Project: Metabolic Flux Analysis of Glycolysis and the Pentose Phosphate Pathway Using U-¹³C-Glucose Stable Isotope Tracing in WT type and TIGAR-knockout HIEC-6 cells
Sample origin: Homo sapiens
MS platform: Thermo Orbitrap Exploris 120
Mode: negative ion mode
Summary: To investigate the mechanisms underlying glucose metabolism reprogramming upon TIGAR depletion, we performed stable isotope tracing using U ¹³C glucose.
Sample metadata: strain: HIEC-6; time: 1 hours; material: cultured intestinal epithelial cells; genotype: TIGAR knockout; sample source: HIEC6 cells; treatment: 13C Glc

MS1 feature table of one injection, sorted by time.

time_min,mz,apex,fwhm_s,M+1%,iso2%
3.29,500.0608,3.5e5,4,16,-
3.29,378.0105,3.1e5,6,-,-
3.29,218.0225,2.6e5,5,18,-
3.29,406.1077,1.9e5,3,-,-
3.29,284.0517,4.5e5,6,13,-
3.29,231.0235,2.7e5,2,-,-
3.29,74.0247,2.0e5,3,-,-
3.30,102.0197,9.2e5,3,4,-
3.30,146.0460,1.2e6,1,7,-
3.31,313.0135,2.5e5,3,-,-
3.31,163.0401,7.5e5,2,-,-
3.31,92.0345,5.3e5,2,-,-
3.31,165.0193,2.9e5,4,-,-
3.32,186.0885,3.1e5,3,-,-
3.32,78.9189,1.8e5,3,-,-
3.32,376.1603,6.7e5,2,-,-
3.32,382.1805,5.1e5,2,-,-
3.32,382.1734,2.1e5,2,-,-
3.33,217.0484,1.1e6,3,8,32
3.33,371.1366,7.9e5,2,13,-
3.33,225.0656,6.7e5,3,-,-
3.33,287.0172,4.7e5,3,13,-
3.33,170.8332,2.4e5,2,-,-
3.33,80.9168,2.0e5,4,-,-
3.33,370.1402,2.0e5,2,-,-
3.33,158.9391,1.7e6,6,-,-
3.33,191.9838,6.1e5,3,-,-
3.33,92.0345,5.5e5,3,-,-
3.33,280.9970,3.1e5,3,15,-
3.34,116.0717,4.3e5,2,-,-
3.35,317.9768,2.2e5,4,-,-
3.35,235.9791,1.8e5,13,25,-
3.36,116.9725,4.5e5,3,-,-
3.36,481.9838,2.1e5,4,-,-
3.37,211.9292,4.6e5,4,-,-
3.37,94.9250,4.3e5,1,-,-
3.37,187.8848,2.4e5,1,-,-
3.37,189.8818,2.1e5,1,-,-
3.37,221.0528,2.0e5,1,-,-
3.37,210.9314,1.7e5,4,-,-
